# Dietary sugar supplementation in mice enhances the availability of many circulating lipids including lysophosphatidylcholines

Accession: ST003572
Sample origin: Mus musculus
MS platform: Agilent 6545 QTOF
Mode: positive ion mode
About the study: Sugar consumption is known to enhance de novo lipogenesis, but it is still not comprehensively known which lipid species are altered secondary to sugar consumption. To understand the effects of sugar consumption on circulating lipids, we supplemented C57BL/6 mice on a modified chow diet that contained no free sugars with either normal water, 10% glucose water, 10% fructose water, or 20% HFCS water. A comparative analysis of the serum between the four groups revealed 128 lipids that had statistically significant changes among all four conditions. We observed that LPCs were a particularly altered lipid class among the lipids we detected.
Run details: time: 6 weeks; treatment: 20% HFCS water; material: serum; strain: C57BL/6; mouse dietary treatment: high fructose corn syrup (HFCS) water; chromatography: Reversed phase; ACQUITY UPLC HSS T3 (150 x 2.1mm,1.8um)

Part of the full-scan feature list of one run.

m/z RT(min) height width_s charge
792.6 17.45 5.2e3 5 1
807.6 17.45 2.6e3 6 -
808.1 17.45 2.2e3 6 1
1620.2 17.47 2.0e3 5 1
810.6 17.48 6.1e5 8 1
832.6 17.48 4.2e4 9 1
788.6 17.52 8.2e3 7 -
1504.9 17.52 3.2e3 6 1
1482.9 17.53 5.0e3 6 1
836.6 17.54 1.2e4 7 1
445.4 17.55 2.5e3 5 1
1456.9 17.56 2.5e3 5 1
1478.9 17.57 1.9e3 5 1
788.6 17.60 1.8e4 2 -
786.6 17.62 3.7e5 3 1
751.6 17.63 2.0e3 4 1
728.6 17.64 3.0e3 6 1
750.6 17.65 4.9e3 6 1
786.6 17.67 5.5e5 7 1
808.6 17.67 7.3e4 9 1
809.1 17.69 3.5e3 7 1
876.6 17.70 5.0e3 10 1
824.6 17.72 3.2e3 11 1
893.6 17.72 2.8e3 14 1
560.5 17.76 1.9e3 6 1
768.6 17.78 8.6e3 7 1
790.5 17.78 3.2e3 7 1
605.3 17.86 1.0e5 5 1
836.6 17.96 3.1e3 11 1
812.6 17.99 5.4e4 9 1
834.6 18.00 1.2e4 9 1
764.6 18.01 2.3e3 10 1
776.6 18.03 1.0e4 2 -
776.6 18.05 1.3e4 2 1
798.5 18.07 4.9e3 6 1
650.6 18.07 1.9e3 5 1
776.6 18.09 9.8e3 3 -
778.6 18.24 5.6e3 6 1
800.6 18.24 2.3e3 6 1
559.5 18.34 2.9e3 6 1
624.6 18.36 6.3e3 8 1
537.5 18.36 4.2e3 8 1
638.7 18.37 2.8e3 8 1
752.6 18.39 4.5e3 6 1
774.5 18.40 1.9e3 6 1
788.6 18.53 8.3e4 3 -
788.6 18.57 1.0e5 5 1
810.6 18.57 2.1e4 7 1
811.6 18.57 8.7e3 8 1
878.6 18.57 2.0e3 12 1
754.6 18.57 1.9e3 7 1
689.5 18.58 2.2e3 6 1
750.6 18.84 7.4e5 6 1
764.6 18.84 4.2e5 7 1
663.5 18.84 2.1e5 6 1
680.5 18.84 4.5e4 5 1
685.4 18.84 4.4e4 7 1
778.6 18.84 3.1e4 5 1
1347.9 18.84 1.3e4 5 1
707.5 18.84 8.8e3 6 1
736.5 18.84 7.5e3 6 1
1342.9 18.84 7.3e3 4 1
721.5 18.84 2.0e3 8 -
701.4 18.87 4.0e3 9 -
615.5 19.04 2.9e3 10 1
714.6 19.13 2.1e3 6 1
804.6 19.14 3.5e3 6 1
641.5 19.15 8.0e3 5 1
512.4 19.15 6.7e3 5 1
636.6 19.15 2.9e3 6 1
714.6 19.28 3.0e3 5 1
674.6 19.28 1.9e3 5 1
806.6 19.32 2.2e3 6 1
835.7 19.42 3.1e3 8 1
813.7 19.43 8.4e3 8 1
666.7 19.50 2.5e3 7 1
587.6 19.50 2.4e3 8 1
652.7 19.50 4.9e3 7 1
565.6 19.50 3.5e3 7 1
832.7 19.74 4.0e4 5 1
810.7 19.75 1.2e4 6 1
784.7 19.79 4.8e3 6 1
806.7 19.80 1.5e4 6 1
612.6 19.83 3.7e3 3 1
617.5 19.83 8.8e3 5 1
643.5 19.92 1.7e4 5 1
659.5 19.92 2.2e3 5 1
638.6 19.93 1.1e4 5 1
339.3 19.93 2.6e3 5 -
163.1 19.99 6.5e3 6 1
548.5 20.00 4.5e5 6 1
475.4 20.00 7.1e4 5 1
419.4 20.00 2.6e4 5 1
531.5 20.00 5.7e3 6 1
402.4 20.00 3.3e3 5 1
167.1 20.00 2.3e3 5 -
553.5 20.01 2.0e4 6 1
569.4 20.01 1.6e4 7 1
219.2 20.01 3.1e3 5 1
205.1 20.02 2.0e3 5 -
798.7 20.23 2.1e3 6 1
820.7 20.24 7.3e3 4 1
529.5 20.39 7.3e3 5 1
834.7 20.66 1.0e4 6 1
812.7 20.66 3.6e3 6 1
758.2 20.76 3.5e3 5 1
630.6 20.81 2.8e3 5 1
670.6 20.82 1.6e4 5 1
648.6 20.82 7.9e3 5 1
735.7 20.82 5.1e3 5 1
749.8 20.82 2.4e3 5 1
644.6 20.86 3.3e3 6 1
806.6 21.09 6.0e3 15 1
792.6 21.10 1.1e4 11 1
658.6 21.26 3.1e3 6 1
636.6 21.26 1.9e3 6 1
647.5 21.36 3.7e4 5 1
832.2 21.49 8.7e3 5 1
859.3 21.49 2.3e3 5 1
672.6 21.62 6.6e3 3 -
673.6 21.64 3.3e3 6 1
650.6 21.65 3.9e3 6 1
737.8 21.65 2.3e3 6 1
735.6 21.89 2.1e3 8 1
906.3 22.06 3.5e3 5 -
907.3 22.06 3.2e3 5 1
934.3 22.06 1.9e3 5 1
933.3 22.06 1.9e3 5 -
711.6 22.08 4.6e3 8 1
735.6 22.31 3.1e3 4 1
812.7 22.31 4.9e3 5 1
817.6 22.33 4.9e3 6 1
774.7 22.35 2.3e3 6 1
992.8 22.48 2.2e3 6 1
980.3 22.51 1.9e3 5 1
750.7 22.52 4.8e3 6 1
764.7 22.52 1.9e3 7 1
947.7 22.56 2.1e3 7 1
942.8 22.58 2.8e3 8 1
968.8 22.73 9.0e3 5 1
973.7 22.73 5.0e3 6 1
1038.9 22.73 1.8e3 6 1
918.8 22.77 5.8e3 7 1
923.7 22.77 3.2e3 7 1
752.7 22.79 1.9e3 2 1
999.7 22.87 4.9e3 5 1
994.8 22.88 1.3e4 5 1
1064.9 22.88 2.2e3 5 1
944.8 22.91 1.1e4 6 1
949.7 22.91 4.0e3 7 1
1014.9 22.91 2.4e3 6 1
868.7 22.96 3.3e3 11 1
818.7 22.96 2.4e3 11 1
899.7 23.00 5.7e3 11 1
964.8 23.01 4.8e3 11 1
914.8 23.02 2.4e3 12 1
844.7 23.03 5.5e3 12 1
970.8 23.05 1.5e4 5 1
975.7 23.05 3.9e3 5 1
1040.9 23.05 2.6e3 5 1
722.6 23.08 2.0e3 4 1
894.8 23.09 1.9e4 11 1
965.8 23.09 3.1e3 7 -
925.7 23.14 1.6e4 6 1
1004.9 23.14 6.3e3 5 1
920.8 23.15 1.1e5 5 1
990.9 23.15 2.0e4 5 1
946.8 23.18 5.5e4 6 1
1016.9 23.18 9.0e3 6 1
1030.9 23.18 3.0e3 6 1
954.8 23.18 2.0e3 8 1
870.8 23.18 1.8e4 13 1
951.7 23.18 8.4e3 7 1
940.8 23.19 5.8e3 14 -
941.8 23.23 3.6e3 14 -
876.7 23.23 2.2e3 9 -
875.7 23.25 4.1e3 14 -
738.6 23.27 2.6e3 7 1
820.7 23.29 9.8e3 2 -
901.7 23.31 8.3e3 9 1
794.7 23.31 2.7e3 6 1
825.7 23.32 3.1e3 5 1
820.7 23.33 3.2e4 2 1
930.8 23.33 4.4e3 2 -
904.8 23.33 3.4e3 5 1
890.8 23.33 1.0e4 5 1
980.9 23.33 4.9e3 5 1
966.9 23.34 1.6e4 7 1
896.8 23.35 9.7e4 6 1
849.8 23.35 3.4e3 2 -
851.7 23.36 9.1e3 6 1
916.8 23.37 4.6e4 5 1
972.8 23.37 1.0e4 7 1
846.8 23.38 1.8e5 5 1
930.9 23.38 1.2e4 5 1
877.7 23.42 1.6e4 5 1
969.9 23.42 6.5e3 2 1
942.9 23.43 7.4e4 5 1
956.9 23.43 1.8e4 5 1
872.8 23.43 3.2e5 6 1
922.8 23.43 2.2e5 7 -
980.9 23.46 2.0e3 5 -
927.7 23.47 1.5e4 6 1
910.8 23.47 2.7e3 6 1
922.8 23.48 4.0e5 3 1
992.9 23.48 6.4e4 5 1
1006.9 23.49 1.6e4 5 1
948.8 23.50 2.6e5 5 1
1018.9 23.50 3.0e4 5 1
1032.9 23.50 7.8e3 5 1
954.8 23.51 4.8e3 7 -
953.8 23.54 7.8e3 7 -
975.8 23.54 3.8e3 10 -
834.8 23.54 3.8e3 6 1
931.9 23.55 1.9e3 6 -
860.8 23.56 7.8e3 5 1
974.8 23.59 3.1e3 9 -
903.7 23.61 9.7e3 6 1
886.8 23.61 3.8e3 6 1
929.8 23.62 1.2e4 4 1
968.9 23.62 3.1e4 4 1
849.8 23.62 1.6e4 2 -
982.9 23.62 8.6e3 5 1
924.8 23.63 2.5e5 5 1
898.8 23.63 1.9e5 5 1
994.9 23.63 3.7e4 4 1
1008.9 23.63 9.3e3 5 1
952.8 23.63 4.8e3 3 -
893.8 23.64 4.0e3 2 -
874.8 23.67 3.1e5 2 -
822.8 23.67 4.6e4 4 1
853.7 23.67 9.2e3 4 1
892.8 23.67 1.4e4 4 1
549.5 23.67 2.3e3 5 1
848.8 23.68 7.1e5 5 1
906.8 23.68 3.8e3 5 1
918.9 23.69 2.3e5 5 1
932.9 23.69 5.1e4 5 1
874.8 23.70 1.6e6 2 -
904.8 23.70 3.5e3 8 1
577.5 23.71 3.4e3 7 1
575.5 23.72 5.7e3 6 1
874.8 23.72 1.8e6 4 1
944.9 23.72 4.7e5 6 1
930.9 23.72 7.8e3 5 1
973.9 23.72 3.0e3 2 -
915.8 23.72 2.0e3 5 1
958.9 23.73 1.3e5 5 1
879.7 23.74 1.3e4 9 1
900.8 23.75 5.3e5 6 1
970.9 23.75 1.2e5 5 1
601.5 23.75 3.6e3 6 1
956.9 23.75 2.0e3 4 1
984.9 23.76 2.6e4 6 1
880.7 23.78 7.3e3 3 1
712.6 23.78 3.1e3 5 1
905.8 23.80 8.0e3 11 1
950.8 23.82 2.6e4 5 1
836.8 23.82 5.8e3 2 -
976.8 23.82 4.2e3 5 1
864.8 23.82 2.5e3 2 -
1021.9 23.82 2.3e3 6 -
836.8 23.84 7.5e3 3 1
906.9 23.84 2.7e3 5 1
862.8 23.85 2.8e4 5 1
867.7 23.85 2.2e3 5 1
932.9 23.86 9.5e3 6 1
952.8 23.86 7.3e3 5 1
726.6 23.87 2.4e3 6 1
888.8 23.88 2.1e4 5 1
952.8 23.88 7.9e3 5 1
958.9 23.89 7.7e3 5 1
1022.9 23.91 2.3e3 7 1
367.3 23.91 2.2e3 4 1
931.8 23.91 1.1e4 5 1
926.8 23.92 1.4e5 6 1
996.9 23.92 3.7e4 4 1
693.6 23.92 1.4e4 3 1
1010.9 23.92 1.1e4 4 1
914.8 23.92 2.2e3 5 -
688.6 23.93 4.3e5 4 1
671.6 23.93 3.8e3 4 1
369.4 23.94 2.4e5 4 1
876.8 23.95 6.8e5 1 -
880.8 23.95 2.2e3 2 -
855.7 23.95 2.0e3 3 1
881.8 23.96 1.6e4 3 1
824.8 23.97 5.3e3 5 1
920.9 23.98 8.1e4 5 1
934.9 23.98 1.7e4 6 1
894.9 23.98 2.2e3 6 1
850.8 24.00 2.3e5 5 1
876.8 24.01 2.8e6 6 1
946.9 24.01 9.1e5 5 1
960.9 24.01 2.4e5 6 1
932.9 24.01 1.7e4 6 1
577.5 24.01 1.4e4 6 1
603.5 24.01 1.1e4 6 1
917.8 24.01 4.7e3 5 1
902.8 24.01 1.0e6 4 1
959.9 24.01 3.0e3 6 -
931.8 24.01 1.8e3 9 -
972.9 24.02 2.9e5 6 1
987.9 24.02 3.9e4 7 1
715.6 24.04 6.5e5 2 1
986.9 24.05 6.1e4 7 -
908.8 24.05 2.5e3 3 -
989.9 24.05 2.0e3 8 -
930.8 24.06 6.9e3 9 -
741.6 24.06 1.9e3 7 -
714.6 24.06 1.5e6 5 1
369.4 24.06 5.4e5 3 1
697.6 24.06 7.7e3 5 1
175.1 24.06 4.6e3 6 -
161.1 24.07 8.6e3 6 1
243.2 24.07 3.2e3 6 -
215.2 24.07 2.5e3 6 1
247.2 24.07 1.8e3 6 1
257.2 24.08 2.9e3 5 1
907.8 24.09 5.7e3 6 1
864.8 24.09 4.2e3 2 -
928.8 24.10 3.2e4 6 1
998.9 24.10 9.4e3 6 1
719.6 24.11 2.4e4 4 1
1012.9 24.11 2.8e3 6 1
1000.9 24.12 2.4e3 8 1
702.6 24.13 9.1e3 4 1
954.9 24.13 3.6e3 6 1
890.8 24.14 3.3e4 4 1
864.8 24.14 1.2e4 4 1
934.9 24.14 5.8e3 7 1
895.8 24.15 2.5e3 3 1
664.6 24.16 6.4e4 3 1
916.8 24.16 7.2e3 5 1
669.6 24.16 2.5e3 2 1
383.4 24.16 9.8e3 4 1
695.6 24.17 1.7e4 3 1
1368.2 24.17 2.3e3 4 1
691.6 24.18 6.7e5 2 -
728.6 24.18 2.4e4 4 1
287.3 24.18 2.3e3 2 -
273.3 24.20 3.5e3 7 -
1041.9 24.21 8.3e3 5 1
259.2 24.21 5.3e3 7 1
203.2 24.21 5.1e3 6 1
219.2 24.21 4.3e3 6 1
386.4 24.21 2.8e3 8 1
161.1 24.22 2.6e4 6 -
175.1 24.22 1.5e4 6 1
247.2 24.22 5.5e3 6 1
690.6 24.23 3.0e6 6 1
369.4 24.23 1.9e6 6 1
243.2 24.23 9.6e3 6 1
257.2 24.23 8.2e3 6 1
215.2 24.23 6.6e3 6 1
287.3 24.23 4.7e3 5 1
189.2 24.23 4.3e3 6 1
233.2 24.23 4.3e3 6 -
305.2 24.23 3.8e3 6 1
165.2 24.23 3.6e3 6 -
163.1 24.23 3.2e3 6 1
205.2 24.23 3.0e3 6 1
179.2 24.23 2.8e3 6 1
151.1 24.23 2.6e3 5 1
207.2 24.23 2.2e3 6 1
673.6 24.24 4.6e4 6 1
229.2 24.24 5.0e3 6 -
193.2 24.24 4.6e3 6 1
217.2 24.24 4.5e3 6 -
201.2 24.24 4.3e3 6 1
261.3 24.24 2.6e3 6 1
221.2 24.24 2.2e3 6 -
718.6 24.25 3.8e3 12 1
162.1 24.25 3.3e3 6 -
313.3 24.25 2.2e3 7 -
904.8 24.29 3.0e5 5 1
878.8 24.29 1.2e5 5 1
974.9 24.29 1.2e5 5 1
930.9 24.29 6.1e4 5 1
948.9 24.29 5.3e4 4 1
1000.9 24.29 1.9e4 5 1
852.8 24.29 4.8e3 5 1
988.9 24.30 2.5e4 5 1
962.9 24.30 1.1e4 4 1
1014.9 24.30 4.7e3 5 1
922.9 24.30 2.2e3 5 1
883.8 24.31 2.3e3 4 1
909.8 24.32 7.8e3 4 1
956.9 24.32 2.1e3 6 -
957.9 24.33 2.0e3 5 1
935.8 24.33 1.9e3 4 1
716.6 24.34 2.7e4 7 1
742.7 24.34 1.5e4 4 1
705.6 24.35 6.6e3 1 -
397.4 24.35 4.9e3 4 1
709.6 24.37 5.8e3 2 1
704.6 24.39 1.3e5 4 1
383.4 24.39 7.4e4 4 1
666.6 24.40 4.7e5 2 1
892.8 24.40 3.5e3 5 1
